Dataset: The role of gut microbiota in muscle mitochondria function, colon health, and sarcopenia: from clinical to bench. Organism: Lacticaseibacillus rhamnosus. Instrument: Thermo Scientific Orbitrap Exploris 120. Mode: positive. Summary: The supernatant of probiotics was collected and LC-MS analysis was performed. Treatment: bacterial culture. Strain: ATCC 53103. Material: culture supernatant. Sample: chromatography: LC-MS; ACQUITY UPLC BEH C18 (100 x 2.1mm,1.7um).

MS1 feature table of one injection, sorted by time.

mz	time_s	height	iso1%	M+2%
1005.5	87	6.8e5	-	-
256.1	88	8.7e5	-	-
204.1	88	5.9e5	-	-
717.8	88	5.7e5	-	-
295.1	88	5.6e5	-	-
404.1	89	6.4e6	18	-
159.0	89	4.3e6	-	-
243.1	89	1.2e6	-	-
221.1	89	7.7e5	-	-
945.3	89	5.8e5	-	-
175.0	89	5.2e5	-	-
324.1	89	3.3e6	21	-
960.1	89	1.9e6	-	-
183.1	89	1.4e6	-	-
974.3	89	1.1e6	-	-
964.6	89	9.4e5	-	-
267.8	89	7.8e5	-	-
799.5	89	5.3e5	-	-
272.1	90	4.5e6	-	-
422.3	90	2.7e6	-	-
532.8	90	2.4e6	-	-
661.1	90	2.2e6	31	-
412.7	90	2.0e6	-	-
636.1	90	2.0e6	-	-
534.3	90	1.9e6	-	-
627.1	90	1.7e6	-	-
523.3	90	1.3e6	-	-
207.1	90	1.1e6	-	-
646.4	90	1.1e6	-	-
845.5	90	5.8e5	-	-
195.1	90	5.8e5	-	-
871.1	90	5.7e5	-	-
871.6	90	4.8e5	-	-
371.2	91	1.4e6	-	-
669.8	91	7.8e5	-	-
959.1	91	4.9e6	14	-
960.6	91	1.1e6	-	-
980.1	91	9.8e5	-	-
661.4	91	9.2e5	-	-
231.1	91	8.0e5	-	-
612.1	91	5.5e5	-	-
157.1	91	5.5e5	-	-
669.1	91	5.2e5	-	-
690.5	92	2.1e6	-	-
975.0	92	1.1e6	-	-
1016.7	92	9.7e5	-	-
983.6	92	7.9e5	-	-
918.1	92	6.9e5	-	-
1008.1	92	6.7e5	-	-
647.8	92	6.6e5	-	-
187.1	92	6.5e5	-	-
985.6	92	6.2e5	-	-
950.3	92	5.3e5	-	-
144.1	92	4.9e5	-	-
690.8	92	4.9e5	-	-
974.3	93	1.6e6	-	-
945.1	93	1.4e6	-	-
988.3	93	1.2e6	-	-
979.6	93	1.1e6	-	-
112.0	93	1.1e6	-	-
647.4	93	9.6e5	-	-
893.1	93	9.5e5	-	-
620.4	93	6.3e5	-	-
951.0	93	5.8e5	-	-
603.4	93	5.7e5	-	-
940.2	93	5.7e5	-	-
660.8	93	6.9e6	17	-
651.1	93	4.4e6	19	-
665.8	93	4.0e6	-	-
665.1	93	3.1e6	-	-
650.4	93	3.0e6	-	-
651.4	93	2.9e6	-	-
705.1	93	2.4e6	-	-
931.6	93	2.3e6	-	-
842.5	93	2.2e6	-	-
642.1	93	2.1e6	-	-
932.1	93	2.0e6	-	-
908.6	93	1.9e6	-	-
215.1	93	1.9e6	-	-
843.0	93	1.8e6	-	-
719.8	93	1.8e6	-	-
974.7	93	1.7e6	44	-
988.6	93	1.6e6	-	-
910.1	93	1.5e6	-	-
301.1	93	1.5e6	-	-
959.3	93	1.4e6	-	-
75.0	93	1.4e6	-	-
627.4	93	1.2e6	-	-
632.7	93	1.2e6	-	-
987.6	93	1.1e6	-	-
541.8	93	1.1e6	-	-
545.3	93	9.4e5	-	-
603.1	93	9.3e5	-	-
973.3	93	8.9e5	-	-
612.4	93	8.8e5	-	-
684.4	93	8.5e5	-	-
931.1	93	8.4e5	-	-
684.1	93	8.0e5	-	-
621.1	93	7.5e5	-	-
698.8	93	7.1e5	-	-
